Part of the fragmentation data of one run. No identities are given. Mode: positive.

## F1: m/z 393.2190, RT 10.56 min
TOP (above 60% of base peak): 347.1888 | HIGH (25-60%): 138.9863	149.0237	255.0711	257.0843	309.9229	329.1800	365.1962 | MID (5-25%): 193.1520	301.0541	327.1693	338.8105	343.3275	345.2032

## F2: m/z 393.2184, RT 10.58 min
TOP (above 60% of base peak): 347.1866 | HIGH (25-60%): 329.1823 | MID (5-25%): 89.0602	113.9743	149.0226	253.0662	307.1348	325.1436	336.1653	348.1850	365.1980	367.2034	368.3450	393.2188

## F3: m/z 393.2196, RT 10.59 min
TOP (above 60% of base peak): 347.1848 | HIGH (25-60%): 149.0222	329.1687 | MID (5-25%): 115.9902	146.9917	231.0508	241.0555	283.8907	327.1597	335.1651	345.1918	347.1473	348.1859	365.2089

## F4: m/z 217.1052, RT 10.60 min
TOP (above 60% of base peak): 217.1059 | HIGH (25-60%): 113.9626	194.9938 | MID (5-25%): 131.9707	133.9251	151.0647	151.9339	164.9677	192.0117	193.9816	201.9518	211.0105	212.1507	213.8825

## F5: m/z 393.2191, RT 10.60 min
TOP (above 60% of base peak): 347.1909 | HIGH (25-60%): 327.1595	329.1781	365.1895 | MID (5-25%): 167.0114	173.0293	285.1177	307.1051	325.1487	326.8485	328.1675	330.1771	345.1872	348.1875

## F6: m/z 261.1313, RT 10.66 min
TOP (above 60% of base peak): 261.1312 | HIGH (25-60%): 254.8910 | MID (5-25%): 105.0343	136.9674	141.0233	147.9686	151.9789	180.8868	186.9323	194.9171	197.8945	204.9422	257.9463	259.1180

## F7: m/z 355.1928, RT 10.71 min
TOP (above 60% of base peak): 331.8561	355.1927 | HIGH (25-60%): 303.8562	329.8585	336.1729 | MID (5-25%): 90.9761	159.9673	251.8484	285.8488	312.8625	313.8403	330.8491	333.0791	334.1530

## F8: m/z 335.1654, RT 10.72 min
TOP (above 60% of base peak): 335.1668 | HIGH (25-60%): 282.8809	333.1551 | MID (5-25%): 151.9767	164.9980	175.0079	208.8825	227.0470	287.8774	287.8967	289.8820	309.8723	329.8234	331.2144

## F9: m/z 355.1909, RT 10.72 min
TOP (above 60% of base peak): 331.8571 | HIGH (25-60%): 256.8867	269.8587	291.8560 | MID (5-25%): 133.9662	166.0102	174.9988	206.8322	252.9094	267.8459	313.8447	329.8617	331.1390	332.8705

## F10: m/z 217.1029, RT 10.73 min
TOP (above 60% of base peak): 217.1015 | MID (5-25%): 113.9630	115.8436	130.9643	131.9733	147.9796	174.0193	174.9783	175.9746	176.9473	177.9883	190.9547	194.9900	211.9389

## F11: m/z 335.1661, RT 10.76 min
TOP (above 60% of base peak): 335.1634 | HIGH (25-60%): 333.1519 | MID (5-25%): 139.0253	171.0100	182.0430	198.8989	216.8990	219.8738	228.8806	280.8289	283.8750	284.0712	309.1402	333.1812

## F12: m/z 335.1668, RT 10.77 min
TOP (above 60% of base peak): 335.1632 | HIGH (25-60%): 333.1525 | MID (5-25%): 97.0669	113.9640	138.9799	188.0129	208.8889	219.8793	227.2027	228.2029	270.9233	282.8801	309.1336	309.8716

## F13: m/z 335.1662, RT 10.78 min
TOP (above 60% of base peak): 219.8702	280.0809	282.8838	289.8707	333.1581 | HIGH (25-60%): 134.9843	151.9812	200.0119	215.9029	254.8798	255.0720	286.8743	310.8668	313.3709

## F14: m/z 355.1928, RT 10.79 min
TOP (above 60% of base peak): 331.8600 | MID (5-25%): 160.9035	161.0246	161.9719	186.9304	271.8575	291.8663	295.8534	299.8330	321.3458	327.8084	330.9047	334.1599	353.2123

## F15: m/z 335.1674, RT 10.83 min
TOP (above 60% of base peak): 335.1682 | HIGH (25-60%): 138.9842	167.0553	253.8720	282.8834	283.8848	333.1606 | MID (5-25%): 132.9720	140.9994	151.0232	176.0252	252.8812	291.1281	309.8802

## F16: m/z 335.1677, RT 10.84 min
TOP (above 60% of base peak): 335.1663 | HIGH (25-60%): 219.8770	281.8735	282.8837	333.1422 | MID (5-25%): 167.0146	172.8715	199.0302	229.0593	265.9172	269.0927	274.0074	298.3232	314.1389

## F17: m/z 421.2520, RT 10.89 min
TOP (above 60% of base peak): 375.2204 | HIGH (25-60%): 337.1850	355.1914 | MID (5-25%): 148.9942	173.0284	300.3612	311.1321	333.1927	342.8000	348.2973	357.2082	379.8654	384.7941	393.2275

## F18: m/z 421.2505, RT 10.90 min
TOP (above 60% of base peak): 375.2170	393.2281 | HIGH (25-60%): 227.0371	336.1693	353.1772	355.1906	356.1961	357.2133	373.2518 | MID (5-25%): 145.0017	192.9911	316.3193	317.8329	357.3096

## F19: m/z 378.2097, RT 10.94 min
TOP (above 60% of base peak): 355.1939 | HIGH (25-60%): 335.1716	356.1993 | MID (5-25%): 165.0016	203.0520	227.2036	235.0253	242.0491	314.8525	332.8625	333.1643	337.1797	353.1714	354.1791

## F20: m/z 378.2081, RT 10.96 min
TOP (above 60% of base peak): 355.1940 | HIGH (25-60%): 335.1694	337.1765	353.1744 | MID (5-25%): 134.9899	140.9975	165.0071	221.0554	255.0860	314.8528	333.1532	336.1707	354.1980	356.1962

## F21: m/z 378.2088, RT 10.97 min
TOP (above 60% of base peak): 355.1924 | HIGH (25-60%): 335.1635 | MID (5-25%): 138.9829	148.9999	150.9845	155.0131	201.0216	241.0457	334.1526	336.1708	337.1922	353.1813	354.1920	356.1967

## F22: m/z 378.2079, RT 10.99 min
TOP (above 60% of base peak): 355.1918 | HIGH (25-60%): 335.1657	356.1945 | MID (5-25%): 151.9926	152.9973	179.0536	289.8656	329.8266	331.1350	333.1766	336.1692	337.1799	338.1845	353.1796

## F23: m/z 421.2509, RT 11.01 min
TOP (above 60% of base peak): 357.2070	375.2205 | HIGH (25-60%): 165.0365	193.0678	283.1034	335.1660	355.1917	376.2183	393.2234	394.2279 | MID (5-25%): 184.9944	220.0041	354.2133	356.1880

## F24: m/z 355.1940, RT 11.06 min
TOP (above 60% of base peak): 331.8572 | HIGH (25-60%): 291.8591 | MID (5-25%): 172.0125	222.0192	225.0423	242.9228	265.0849	270.0847	296.8524	319.3434	320.3111	334.1663	334.3678	353.1808

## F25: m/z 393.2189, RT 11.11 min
TOP (above 60% of base peak): 347.1855 | HIGH (25-60%): 327.1631	329.1788	348.1837	365.1985 | MID (5-25%): 107.9496	142.9750	149.0211	179.0487	207.0234	224.9279	255.0677	325.1373	345.1960

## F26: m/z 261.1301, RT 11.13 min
TOP (above 60% of base peak): 261.1308 | MID (5-25%): 113.9657	151.9823	152.9382	157.9730	168.9271	192.8761	200.0034	231.9496	236.0015	237.9757	255.8994 | LOW (below 5%): 244.0371

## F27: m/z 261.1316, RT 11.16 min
TOP (above 60% of base peak): 261.1302 | MID (5-25%): 132.9516	143.0827	165.0010	168.9281	199.1655	218.8715	223.8572	236.9190	237.8859	242.8362	247.8507	248.0691	254.9556

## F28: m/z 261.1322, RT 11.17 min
TOP (above 60% of base peak): 261.1313 | MID (5-25%): 99.0460	150.1013	164.9827	196.9298	218.9592	234.0866	237.9520	238.9891	239.9435	251.8927	254.8978	255.9152	257.8839

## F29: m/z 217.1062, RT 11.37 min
TOP (above 60% of base peak): 217.1025 | MID (5-25%): 122.0304	131.9736	140.9817	144.9791	167.0218	169.9494	181.1205	192.9662	194.1129	198.1496	200.9828	202.9515	212.9330

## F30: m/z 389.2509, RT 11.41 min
TOP (above 60% of base peak): 389.2496 | MID (5-25%): 83.0477	89.9042	129.0516	149.0209	167.1794	174.9433	211.1559	248.8559	267.0534	331.1477	340.8435	349.0214	377.6907

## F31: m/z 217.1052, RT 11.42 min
TOP (above 60% of base peak): 217.1048 | MID (5-25%): 99.0393	116.9680	127.9714	136.9522	138.9628	140.9984	151.9337	164.9424	169.9422	173.0749	175.0903	177.0925

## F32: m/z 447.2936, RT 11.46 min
TOP (above 60% of base peak): 447.2947 | MID (5-25%): 145.0512	145.0686	205.0502	220.1407	227.1867	255.2457	283.9723	344.0897	374.7852	384.9484	385.8180	445.2697	445.3127

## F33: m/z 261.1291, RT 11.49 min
TOP (above 60% of base peak): 261.1304 | MID (5-25%): 186.0878	244.1703

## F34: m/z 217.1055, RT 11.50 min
TOP (above 60% of base peak): 217.1053 | MID (5-25%): 97.0682	108.0539	151.9378	164.1490	169.9437	194.9833	200.0907

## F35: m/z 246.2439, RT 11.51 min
TOP (above 60% of base peak): 246.2419 | MID (5-25%): 102.0913	124.0826	133.9501	146.9892	147.9998	152.9726	172.1159	173.0057	185.1712	191.1088	193.1615

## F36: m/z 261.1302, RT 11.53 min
TOP (above 60% of base peak): 261.1272 | MID (5-25%): 81.0705	158.9910	164.9787	167.1093	186.0998	216.9357	243.2428	250.9099	255.9103

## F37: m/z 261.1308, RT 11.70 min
TOP (above 60% of base peak): 261.1321 | MID (5-25%): 95.0562	116.0531	190.8766	199.1708	200.1912	205.0844	236.8863	236.9147 | LOW (below 5%): 236.9467

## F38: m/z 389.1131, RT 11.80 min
TOP (above 60% of base peak): 225.0433 | HIGH (25-60%): 209.0087	223.0623	387.1973 | MID (5-25%): 105.1408	149.0243	163.1481	207.0374	225.0081	226.0430	267.0000	283.0989	283.2669	299.0616

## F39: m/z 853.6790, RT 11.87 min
TOP (above 60% of base peak): 853.6744 | MID (5-25%): 283.2653	311.2970	312.2943	849.7347 | LOW (below 5%): 246.9240	284.2656	675.9684	807.9979	808.9976	850.7306	851.5341	851.6453	851.7352

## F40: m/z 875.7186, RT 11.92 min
TOP (above 60% of base peak): 283.2632	311.2946 | MID (5-25%): 284.2657	312.2976 | LOW (below 5%): 313.2961

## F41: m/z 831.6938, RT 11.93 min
TOP (above 60% of base peak): 283.2627	311.2938 | MID (5-25%): 284.2668	312.2996

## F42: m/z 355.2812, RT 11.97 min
TOP (above 60% of base peak): 355.2801 | MID (5-25%): 95.0860	105.0447	108.9542	119.0712	133.0866	175.1418	195.1444	213.2091	330.8222	331.8185	335.3033	344.2774	353.1919

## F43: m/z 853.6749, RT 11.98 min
TOP (above 60% of base peak): 853.6750 | LOW (below 5%): 283.2627	284.2644	311.2958	312.3001	313.3094	597.4316	807.9951	849.7216	850.7294	851.5452	851.6645

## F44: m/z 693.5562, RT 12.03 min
TOP (above 60% of base peak): 552.5375 | HIGH (25-60%): 522.5256	553.5434 | MID (5-25%): 81.0701	266.2806	299.2538	308.2960	311.2941	313.2745	326.3053	523.5321	524.5039	534.5276	691.4610

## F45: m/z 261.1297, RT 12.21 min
TOP (above 60% of base peak): 261.1286 | MID (5-25%): 109.0985	156.1710	159.0809	173.1264	178.1196	199.1254	200.9534	226.8909	231.8660	238.8895	259.1143	259.1435 | LOW (below 5%): 190.8663

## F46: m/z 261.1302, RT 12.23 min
TOP (above 60% of base peak): 261.1309 | MID (5-25%): 226.8966	237.9018 | LOW (below 5%): 147.0928	171.0938	205.8752

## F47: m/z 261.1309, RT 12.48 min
TOP (above 60% of base peak): 261.1319 | MID (5-25%): 141.9824	208.8795	218.9410	228.8872	237.9448	241.2757 | LOW (below 5%): 115.9644	254.8794

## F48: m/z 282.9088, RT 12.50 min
TOP (above 60% of base peak): 259.8941 | HIGH (25-60%): 125.0978	133.0877	231.8930 | MID (5-25%): 123.1142	131.9746	153.1220	161.1353	227.8912	233.9211	241.2175	245.2285	254.8884	279.9042

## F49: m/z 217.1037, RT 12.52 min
TOP (above 60% of base peak): 217.1028 | MID (5-25%): 92.9016	119.9650	150.0689	153.9335	169.9487	171.1041	174.1786	198.1820	200.0217	209.0098

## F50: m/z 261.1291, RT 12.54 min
TOP (above 60% of base peak): 261.1302 | MID (5-25%): 82.0726	87.0418	139.9902	151.9737	204.0087	222.9071	226.8951	236.8760	238.8840	241.0337	245.2268	246.8388	254.9055

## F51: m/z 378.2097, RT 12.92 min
TOP (above 60% of base peak): 355.1917 | HIGH (25-60%): 335.1617	336.1727	353.1772	356.1988 | MID (5-25%): 107.0840	134.9700	174.9916	227.1971	330.8310	337.1943	338.1976	351.1852	354.8493

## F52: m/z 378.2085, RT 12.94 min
TOP (above 60% of base peak): 355.1943 | MID (5-25%): 148.1114	230.9387	244.0699	255.0686	313.2022	330.8294	331.9087	332.2296	332.8237	333.8923	335.1670	336.1753	353.1748

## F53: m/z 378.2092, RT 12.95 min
TOP (above 60% of base peak): 355.1932 | HIGH (25-60%): 335.1708 | MID (5-25%): 166.0012	191.8844	195.0064	227.1943	275.8369	303.1161	314.2204	325.8921	331.2151	336.1772	337.1932	352.9024

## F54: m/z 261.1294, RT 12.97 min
TOP (above 60% of base peak): 261.1288 | MID (5-25%): 125.9861	147.9730	151.9725	201.9464	206.9202	218.9180	226.9329	236.8740	237.9364	254.1143 | LOW (below 5%): 123.0379

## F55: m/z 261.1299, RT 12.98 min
TOP (above 60% of base peak): 261.1302 | MID (5-25%): 118.0384	132.9746	140.0097	152.9946	190.9511	201.9337	215.9711	232.9202	233.9144	237.9090	237.9431	244.8881	255.9183

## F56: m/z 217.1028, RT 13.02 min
TOP (above 60% of base peak): 217.1044 | MID (5-25%): 83.0482	97.9912	111.9677	131.9729	136.9308	151.9475	163.9755	173.0988	193.9657	202.9423	215.0797 | LOW (below 5%): 116.9288	198.1823

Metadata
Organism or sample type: Homo sapiens
Mass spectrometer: maXis
Run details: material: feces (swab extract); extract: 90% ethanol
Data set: AMG 500 09202016
